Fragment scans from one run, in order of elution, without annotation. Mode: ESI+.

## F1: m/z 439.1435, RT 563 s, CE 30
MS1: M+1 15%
|m/z|norm. int.|
|-----|-----|
|277.0901|207|
|439.1432|1000|

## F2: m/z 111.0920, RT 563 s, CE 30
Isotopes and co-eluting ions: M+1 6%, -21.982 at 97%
|m/z|norm. int.|
|-----|-----|
|70.0654|220|
|111.0920|1000|

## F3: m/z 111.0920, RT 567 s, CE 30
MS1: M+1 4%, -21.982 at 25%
|m/z|norm. int.|
|-----|-----|
|70.0654|222|
|111.0919|1000|

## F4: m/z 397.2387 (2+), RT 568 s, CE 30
|m/z|norm. int.|
|-----|-----|
|70.0655|97|
|86.0966|1000|
|110.0715|192|
|173.1293|234|
|187.1085|108|
|201.1231|76|
|240.6384|217|
|277.1423|144|
|294.1692|71|
|297.1808|134|
|297.6824|69|
|340.6963|201|
|341.1981|67|
|343.2099|100|
|397.2387|500|
|480.2688|272|
|593.3502|137|
|680.3850|172|

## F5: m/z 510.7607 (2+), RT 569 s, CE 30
|m/z|norm. int.|
|-----|-----|
|72.0811|98|
|110.0715|173|
|133.0610|80|
|213.0876|112|
|230.1142|1000|
|231.1165|57|
|239.1144|59|
|454.2052|41|
|464.1889|45|
|482.2012|147|
|664.3400|35|
|692.3408|75|
|763.4108|57|
|773.3917|40|
|791.4062|263|
|792.4088|62|

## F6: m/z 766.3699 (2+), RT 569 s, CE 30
|m/z|norm. int.|
|-----|-----|
|157.1340|1000|
|159.0922|264|
|185.1291|710|
|207.1246|205|
|226.0827|178|
|226.1195|299|
|235.1195|250|
|244.0923|191|
|314.1711|208|
|428.2149|252|
|552.7662|354|
|609.7869|311|
|645.3007|519|
|766.3716|771|
|879.4138|562|
|1104.5261|899|
|1105.5310|271|
|1218.5706|238|

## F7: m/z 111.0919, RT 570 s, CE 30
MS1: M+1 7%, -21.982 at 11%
|m/z|norm. int.|
|-----|-----|
|70.0653|215|
|111.0920|1000|

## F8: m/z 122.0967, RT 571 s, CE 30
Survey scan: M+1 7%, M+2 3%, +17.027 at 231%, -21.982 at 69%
|m/z|norm. int.|
|-----|-----|
|79.0546|10|
|122.0967|1000|

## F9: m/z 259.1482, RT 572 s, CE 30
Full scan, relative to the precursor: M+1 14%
|m/z|norm. int.|
|-----|-----|
|78.0222|546|
|84.0206|506|
|84.0447|1000|
|151.9101|575|

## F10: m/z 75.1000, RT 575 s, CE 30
|m/z|norm. int.|
|-----|-----|
|75.0999|1000|

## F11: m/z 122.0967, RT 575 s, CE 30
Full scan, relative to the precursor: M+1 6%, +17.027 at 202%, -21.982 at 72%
|m/z|norm. int.|
|-----|-----|
|79.0543|6|
|122.0967|1000|

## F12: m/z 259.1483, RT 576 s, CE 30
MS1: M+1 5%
|m/z|norm. int.|
|-----|-----|
|53.1244|223|
|76.3464|259|
|82.6312|223|
|84.8941|216|
|105.6461|225|
|167.4602|210|
|170.2856|229|
|189.6213|222|
|202.4307|333|
|231.0780|1000|

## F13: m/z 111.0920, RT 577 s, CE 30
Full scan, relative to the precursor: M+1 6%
|m/z|norm. int.|
|-----|-----|
|70.0654|224|
|111.0920|1000|

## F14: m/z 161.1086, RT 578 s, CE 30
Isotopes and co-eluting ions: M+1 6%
|m/z|norm. int.|
|-----|-----|
|99.0858|43|
|100.0920|32|
|114.0968|323|
|115.1030|1000|
|161.1086|460|

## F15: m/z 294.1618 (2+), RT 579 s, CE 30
|m/z|norm. int.|
|-----|-----|
|55.0547|67|
|70.0653|73|
|72.0810|1000|
|128.1073|42|
|173.1297|90|
|175.1193|184|
|201.1245|55|
|272.1724|910|
|273.1761|65|
|488.2458|81|

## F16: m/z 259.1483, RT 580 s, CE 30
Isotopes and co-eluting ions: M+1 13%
|m/z|norm. int.|
|-----|-----|
|57.9624|638|
|74.7070|718|
|88.0425|717|
|113.5263|729|
|139.2326|657|
|201.3600|1000|

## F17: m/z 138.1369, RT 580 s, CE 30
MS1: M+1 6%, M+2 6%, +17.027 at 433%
|m/z|norm. int.|
|-----|-----|
|60.0754|6|
|92.1106|5|
|92.1129|6|
|127.0176|7|
|138.1369|1000|

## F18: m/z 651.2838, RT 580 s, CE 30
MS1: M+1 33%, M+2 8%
|m/z|norm. int.|
|-----|-----|
|84.0810|286|
|129.1026|30|
|130.0867|514|
|147.1133|1000|

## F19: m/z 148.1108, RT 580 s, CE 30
|m/z|norm. int.|
|-----|-----|
|84.0810|276|
|85.0843|1000|
|131.0901|404|

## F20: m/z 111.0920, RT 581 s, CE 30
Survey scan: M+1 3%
|m/z|norm. int.|
|-----|-----|
|70.0654|213|
|111.0920|1000|

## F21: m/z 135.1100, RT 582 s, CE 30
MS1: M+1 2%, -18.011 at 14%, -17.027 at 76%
|m/z|norm. int.|
|-----|-----|
|72.0779|1000|
|117.0993|78|
|118.0835|458|

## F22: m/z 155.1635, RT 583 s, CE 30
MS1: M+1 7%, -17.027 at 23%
|m/z|norm. int.|
|-----|-----|
|90.1188|51|
|91.1250|100|
|137.1530|35|
|138.1369|1000|
|155.1634|188|

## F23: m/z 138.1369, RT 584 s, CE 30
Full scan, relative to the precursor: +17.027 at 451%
|m/z|norm. int.|
|-----|-----|
|51.9439|54|
|110.0602|69|
|138.1369|1000|

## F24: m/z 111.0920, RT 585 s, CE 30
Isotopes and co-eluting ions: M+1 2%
|m/z|norm. int.|
|-----|-----|
|70.0654|216|
|111.0920|1000|

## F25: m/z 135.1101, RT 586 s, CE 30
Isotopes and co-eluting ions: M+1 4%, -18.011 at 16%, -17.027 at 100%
|m/z|norm. int.|
|-----|-----|
|72.0779|1000|
|117.0997|40|
|118.0835|521|

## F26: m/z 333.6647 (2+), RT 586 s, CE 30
|m/z|norm. int.|
|-----|-----|
|55.0546|83|
|70.0654|77|
|72.0810|1000|
|84.0808|33|
|129.1023|34|
|143.1185|167|
|156.0772|185|
|171.1131|83|
|235.1196|141|
|253.1307|193|
|496.2150|76|
|567.2576|169|
|568.2578|54|

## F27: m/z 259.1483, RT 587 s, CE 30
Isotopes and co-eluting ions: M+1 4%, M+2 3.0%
|m/z|norm. int.|
|-----|-----|
|51.7137|480|
|66.8456|494|
|68.1927|479|
|69.9240|461|
|70.0657|662|
|70.3542|480|
|166.5816|505|
|199.9895|1000|

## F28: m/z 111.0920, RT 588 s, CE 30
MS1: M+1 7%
|m/z|norm. int.|
|-----|-----|
|70.0654|214|
|111.0920|1000|

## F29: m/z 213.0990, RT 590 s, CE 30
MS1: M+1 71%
|m/z|norm. int.|
|-----|-----|
|95.0496|52|
|110.0716|683|
|122.0715|162|
|138.0665|31|
|141.0011|136|
|150.0666|101|
|156.0773|1000|
|158.0270|57|
|166.0615|41|
|167.0932|329|
|178.0618|184|
|195.0883|387|
|213.0987|584|

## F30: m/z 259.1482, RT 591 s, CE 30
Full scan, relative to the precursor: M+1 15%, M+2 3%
|m/z|norm. int.|
|-----|-----|
|76.0697|828|
|117.5701|920|
|129.0897|844|
|153.8799|1000|

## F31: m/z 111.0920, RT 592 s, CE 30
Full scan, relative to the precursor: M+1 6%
|m/z|norm. int.|
|-----|-----|
|70.0654|210|
|111.0920|1000|

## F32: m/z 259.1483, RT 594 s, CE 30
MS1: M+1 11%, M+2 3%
|m/z|norm. int.|
|-----|-----|
|51.7476|803|
|68.6924|791|
|102.5044|867|
|140.3546|854|
|200.1672|927|
|200.1850|1000|
|213.1231|995|

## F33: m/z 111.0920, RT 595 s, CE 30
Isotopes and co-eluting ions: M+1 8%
|m/z|norm. int.|
|-----|-----|
|70.0653|232|
|111.0919|1000|

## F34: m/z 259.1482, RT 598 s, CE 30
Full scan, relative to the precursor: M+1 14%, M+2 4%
|m/z|norm. int.|
|-----|-----|
|58.4125|691|
|71.9571|649|
|75.4771|727|
|77.6536|618|
|144.2772|763|
|169.8206|728|
|200.1805|1000|

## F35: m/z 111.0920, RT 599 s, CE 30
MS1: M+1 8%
|m/z|norm. int.|
|-----|-----|
|70.0654|217|
|111.0920|1000|

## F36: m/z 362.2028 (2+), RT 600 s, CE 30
|m/z|norm. int.|
|-----|-----|
|74.0602|94|
|84.0445|44|
|84.0810|663|
|101.1075|105|
|119.0816|45|
|129.1026|696|
|133.0606|77|
|151.0871|43|
|156.0771|62|
|217.0822|41|
|230.1145|43|
|230.1509|127|
|234.1092|187|
|235.1192|47|
|253.1300|76|
|344.1945|82|
|345.1772|109|
|362.2045|1000|

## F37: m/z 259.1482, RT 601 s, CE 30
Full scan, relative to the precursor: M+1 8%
|m/z|norm. int.|
|-----|-----|
|72.4722|821|
|89.7924|810|
|104.0583|833|
|110.6822|1000|
|111.9104|867|
|163.1537|887|

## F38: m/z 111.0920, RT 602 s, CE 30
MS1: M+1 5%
|m/z|norm. int.|
|-----|-----|
|70.0654|225|
|111.0920|1000|

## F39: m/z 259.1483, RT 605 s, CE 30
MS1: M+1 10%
|m/z|norm. int.|
|-----|-----|
|76.5372|923|
|98.8906|860|
|112.8404|853|
|175.3093|862|
|219.2990|1000|

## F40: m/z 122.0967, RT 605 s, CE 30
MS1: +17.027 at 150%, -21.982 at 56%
|m/z|norm. int.|
|-----|-----|
|79.0546|9|
|122.0967|1000|

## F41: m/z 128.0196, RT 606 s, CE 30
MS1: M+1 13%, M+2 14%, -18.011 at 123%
|m/z|norm. int.|
|-----|-----|
|82.0653|366|
|83.9661|297|
|118.0347|1000|
|120.0722|285|

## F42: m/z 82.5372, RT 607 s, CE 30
|m/z|norm. int.|
|-----|-----|
|56.0499|328|
|56.9652|233|
|71.0291|1000|

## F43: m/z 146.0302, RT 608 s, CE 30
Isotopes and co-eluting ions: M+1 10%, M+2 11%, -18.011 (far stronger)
|m/z|norm. int.|
|-----|-----|
|55.9376|852|
|58.1795|830|
|63.7080|1000|
|64.5423|894|
|77.9003|896|

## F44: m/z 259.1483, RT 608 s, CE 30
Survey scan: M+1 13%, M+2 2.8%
|m/z|norm. int.|
|-----|-----|
|53.0666|338|
|74.8527|334|
|112.3148|355|
|165.9391|355|
|198.6406|1000|
|201.2479|310|

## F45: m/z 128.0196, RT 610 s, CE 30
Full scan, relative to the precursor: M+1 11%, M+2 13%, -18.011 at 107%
|m/z|norm. int.|
|-----|-----|
|60.0670|741|
|76.9566|736|
|82.0652|923|
|118.0355|1000|

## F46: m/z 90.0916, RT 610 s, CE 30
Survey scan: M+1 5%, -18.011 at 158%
|m/z|norm. int.|
|-----|-----|
|72.0809|1000|

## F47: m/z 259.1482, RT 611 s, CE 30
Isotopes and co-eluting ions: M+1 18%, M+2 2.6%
|m/z|norm. int.|
|-----|-----|
|66.9850|825|
|67.9585|820|
|126.0173|1000|
|218.0531|827|

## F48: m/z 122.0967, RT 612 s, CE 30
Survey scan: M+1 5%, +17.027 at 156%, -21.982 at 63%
|m/z|norm. int.|
|-----|-----|
|79.0543|11|
|122.0967|1000|

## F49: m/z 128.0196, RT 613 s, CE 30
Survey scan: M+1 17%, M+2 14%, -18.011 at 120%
|m/z|norm. int.|
|-----|-----|
|65.9555|891|
|77.9051|760|
|82.0654|1000|

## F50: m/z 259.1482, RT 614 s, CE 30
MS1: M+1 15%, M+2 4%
|m/z|norm. int.|
|-----|-----|
|84.6768|116|
|97.0073|121|
|109.7363|110|
|111.4655|114|
|119.8071|106|
|196.5552|1000|

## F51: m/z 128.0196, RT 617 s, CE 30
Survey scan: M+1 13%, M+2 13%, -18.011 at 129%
|m/z|norm. int.|
|-----|-----|
|52.5982|722|
|64.5813|819|
|67.3533|826|
|82.0654|902|
|110.7264|1000|
|124.3878|898|

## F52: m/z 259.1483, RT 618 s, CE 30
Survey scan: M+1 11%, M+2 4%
|m/z|norm. int.|
|-----|-----|
|50.9683|145|
|85.9616|141|
|87.9437|151|
|196.8896|1000|

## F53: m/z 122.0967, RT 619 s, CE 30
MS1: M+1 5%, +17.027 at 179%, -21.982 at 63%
|m/z|norm. int.|
|-----|-----|
|79.0543|6|
|122.0968|1000|

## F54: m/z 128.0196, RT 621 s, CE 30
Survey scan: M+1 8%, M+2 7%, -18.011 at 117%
|m/z|norm. int.|
|-----|-----|
|51.1324|816|
|79.8406|948|
|85.5534|1000|
|110.1262|917|

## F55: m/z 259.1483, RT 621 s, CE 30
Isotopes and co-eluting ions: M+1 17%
|m/z|norm. int.|
|-----|-----|
|50.5010|532|
|63.1171|537|
|67.5805|508|
|69.6497|567|
|109.4992|528|
|201.9899|1000|

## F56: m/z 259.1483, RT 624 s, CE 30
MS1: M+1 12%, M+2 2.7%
|m/z|norm. int.|
|-----|-----|
|58.1790|730|
|147.9872|846|
|237.7514|800|
|243.6337|1000|

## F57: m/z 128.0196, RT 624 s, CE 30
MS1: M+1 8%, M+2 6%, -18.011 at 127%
|m/z|norm. int.|
|-----|-----|
|87.6057|1000|

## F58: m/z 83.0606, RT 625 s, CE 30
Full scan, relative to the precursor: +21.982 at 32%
|m/z|norm. int.|
|-----|-----|
|56.0501|14|
|83.0606|1000|

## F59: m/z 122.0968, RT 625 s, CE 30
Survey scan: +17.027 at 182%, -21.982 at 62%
|m/z|norm. int.|
|-----|-----|
|79.0544|10|
|122.0968|1000|

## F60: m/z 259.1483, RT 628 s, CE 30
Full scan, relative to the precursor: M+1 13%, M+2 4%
|m/z|norm. int.|
|-----|-----|
|60.7994|839|
|85.4908|839|
|147.1641|983|
|150.2277|878|
|204.2257|1000|
|211.5532|942|

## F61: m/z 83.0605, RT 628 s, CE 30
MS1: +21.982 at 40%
|m/z|norm. int.|
|-----|-----|
|56.0498|16|
|83.0606|1000|

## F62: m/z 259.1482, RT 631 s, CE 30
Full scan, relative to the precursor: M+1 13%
|m/z|norm. int.|
|-----|-----|
|50.7443|758|
|50.9846|827|
|51.7159|767|
|59.6101|803|
|66.0923|783|
|87.6988|885|
|108.1922|822|
|112.7309|856|
|134.3031|964|
|251.9245|1000|

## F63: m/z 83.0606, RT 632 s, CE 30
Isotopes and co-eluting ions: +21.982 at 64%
|m/z|norm. int.|
|-----|-----|
|56.0499|31|
|83.0606|1000|

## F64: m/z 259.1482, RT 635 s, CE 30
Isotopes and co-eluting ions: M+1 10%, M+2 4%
|m/z|norm. int.|
|-----|-----|
|50.3124|834|
|94.3709|906|
|94.8633|1000|
|116.6300|869|
|243.9310|938|

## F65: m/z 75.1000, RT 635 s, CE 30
|m/z|norm. int.|
|-----|-----|
|75.0999|1000|

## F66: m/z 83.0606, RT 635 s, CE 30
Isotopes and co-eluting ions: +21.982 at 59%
|m/z|norm. int.|
|-----|-----|
|56.0499|17|
|83.0606|1000|

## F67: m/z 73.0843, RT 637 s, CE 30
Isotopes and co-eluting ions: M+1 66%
|m/z|norm. int.|
|-----|-----|
|58.0935|26|
|73.0843|1000|

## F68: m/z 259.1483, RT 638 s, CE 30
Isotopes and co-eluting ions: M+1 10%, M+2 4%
|m/z|norm. int.|
|-----|-----|
|52.7827|578|
|55.4991|513|
|58.2690|595|
|70.1013|530|
|71.1178|620|
|98.5712|668|
|101.3104|553|
|116.1110|542|
|123.3657|528|
|185.5162|623|
|253.8812|1000|

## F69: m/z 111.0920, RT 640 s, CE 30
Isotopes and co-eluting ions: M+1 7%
|m/z|norm. int.|
|-----|-----|
|70.0653|219|
|111.0920|1000|

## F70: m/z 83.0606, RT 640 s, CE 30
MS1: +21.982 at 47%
|m/z|norm. int.|
|-----|-----|
|64.9447|8|
|83.0605|1000|

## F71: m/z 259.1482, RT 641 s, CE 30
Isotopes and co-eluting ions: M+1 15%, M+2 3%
|m/z|norm. int.|
|-----|-----|
|116.6841|641|
|197.8920|1000|
|255.6693|747|

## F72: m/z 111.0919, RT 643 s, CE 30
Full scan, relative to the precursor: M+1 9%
|m/z|norm. int.|
|-----|-----|
|70.0653|216|
|111.0919|1000|

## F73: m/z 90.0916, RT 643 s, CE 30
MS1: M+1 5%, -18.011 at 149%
|m/z|norm. int.|
|-----|-----|
|72.0809|1000|

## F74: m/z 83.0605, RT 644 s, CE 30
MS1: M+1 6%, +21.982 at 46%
|m/z|norm. int.|
|-----|-----|
|56.0499|35|
|83.0606|1000|

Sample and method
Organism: Homo sapiens
Mass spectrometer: Thermo Q Exactive Plus Orbitrap
Study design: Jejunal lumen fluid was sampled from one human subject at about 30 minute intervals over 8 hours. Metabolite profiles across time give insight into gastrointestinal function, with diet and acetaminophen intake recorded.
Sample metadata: material: jejunum lumen supernatant; time: time point 16; method: HILIC, positive mode; factor: Time point 16
Study: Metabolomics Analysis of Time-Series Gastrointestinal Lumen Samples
